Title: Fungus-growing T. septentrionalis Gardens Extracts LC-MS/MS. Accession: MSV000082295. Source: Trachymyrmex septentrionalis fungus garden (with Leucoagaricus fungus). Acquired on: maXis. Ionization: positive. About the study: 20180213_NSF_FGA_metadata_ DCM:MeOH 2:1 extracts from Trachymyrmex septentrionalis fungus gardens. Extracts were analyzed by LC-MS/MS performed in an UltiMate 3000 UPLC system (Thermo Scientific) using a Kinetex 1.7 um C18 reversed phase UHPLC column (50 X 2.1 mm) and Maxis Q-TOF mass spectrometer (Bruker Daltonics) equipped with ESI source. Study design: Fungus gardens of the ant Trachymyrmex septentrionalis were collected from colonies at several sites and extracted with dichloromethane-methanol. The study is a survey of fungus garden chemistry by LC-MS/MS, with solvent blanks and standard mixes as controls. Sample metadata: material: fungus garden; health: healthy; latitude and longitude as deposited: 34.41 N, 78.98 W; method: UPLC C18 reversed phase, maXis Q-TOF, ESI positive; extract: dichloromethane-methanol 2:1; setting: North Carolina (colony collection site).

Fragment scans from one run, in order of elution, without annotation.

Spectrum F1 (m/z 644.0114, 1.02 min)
122.0023: 12, 449.9306: 17, 518.7250: 12, 524.2999: 15, 524.7328: 12, 539.9980: 11, 541.9970: 20, 602.0311: 73
604.0360: 13, 644.0099: 100

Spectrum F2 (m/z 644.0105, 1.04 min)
228.9720: 13, 435.8174: 14, 455.9932: 25, 477.9855: 17, 602.0264: 51, 603.0403: 28, 621.0018: 14, 637.9833: 22
639.9783: 25, 644.0091: 100

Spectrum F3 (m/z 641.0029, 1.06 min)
99.9927: 16, 370.8764: 16, 457.0576: 24, 478.7481: 15, 508.7940: 14, 540.0048: 16, 602.0272: 100, 603.0386: 22
622.0111: 18, 641.0055: 29

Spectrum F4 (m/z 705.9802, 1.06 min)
170.9600: 12, 293.9992: 15, 575.9667: 14, 602.0217: 55, 617.9642: 12, 631.9666: 12, 639.9731: 13, 644.0119: 84
645.0230: 16, 705.9808: 100

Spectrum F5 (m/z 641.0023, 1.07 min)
269.9771: 32, 272.9277: 14, 357.0721: 19, 435.9680: 18, 457.9787: 16, 517.9344: 17, 602.0190: 100, 602.2515: 24
603.0019: 28, 603.0448: 39

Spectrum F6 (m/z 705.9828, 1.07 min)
455.9791: 13, 582.0198: 13, 583.0237: 13, 602.0220: 33, 602.0786: 14, 644.0077: 100, 645.0140: 35, 659.9908: 14
685.9766: 29, 705.9784: 86

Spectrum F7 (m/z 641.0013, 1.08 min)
124.0004: 16, 455.9910: 13, 476.1287: 8, 505.9639: 13, 541.0363: 9, 572.8972: 10, 602.0220: 100, 603.0300: 14
637.9548: 10, 641.0009: 39

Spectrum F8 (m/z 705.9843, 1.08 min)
576.7383: 7, 602.0286: 76, 644.0136: 53, 645.0009: 24, 646.0011: 10, 678.0172: 6, 678.9773: 7, 685.9786: 24
686.9816: 8, 705.9832: 100

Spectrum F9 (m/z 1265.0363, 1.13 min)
251.1015: 9, 312.1447: 8, 526.9570: 6, 543.8031: 8, 643.9214: 6, 644.0049: 100, 645.0057: 16, 645.0330: 16
772.6136: 7, 1258.4779: 6

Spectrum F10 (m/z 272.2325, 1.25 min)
99.9622: 9, 100.1102: 65, 111.0602: 7, 175.0034: 8, 209.1663: 66, 210.1712: 6, 210.8862: 11, 227.1032: 8
227.1752: 100, 228.1759: 14

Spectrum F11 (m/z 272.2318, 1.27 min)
100.0841: 7, 100.1117: 94, 101.1105: 9, 140.0741: 4, 194.1055: 5, 203.7928: 4, 209.1644: 71, 210.1513: 6
227.1727: 100, 228.1752: 15

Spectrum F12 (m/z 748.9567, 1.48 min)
129.0490: 14, 129.0774: 10, 188.0006: 10, 290.0067: 10, 582.0221: 18, 602.0303: 28, 640.6341: 10, 685.9156: 10
695.9449: 14, 705.9840: 100
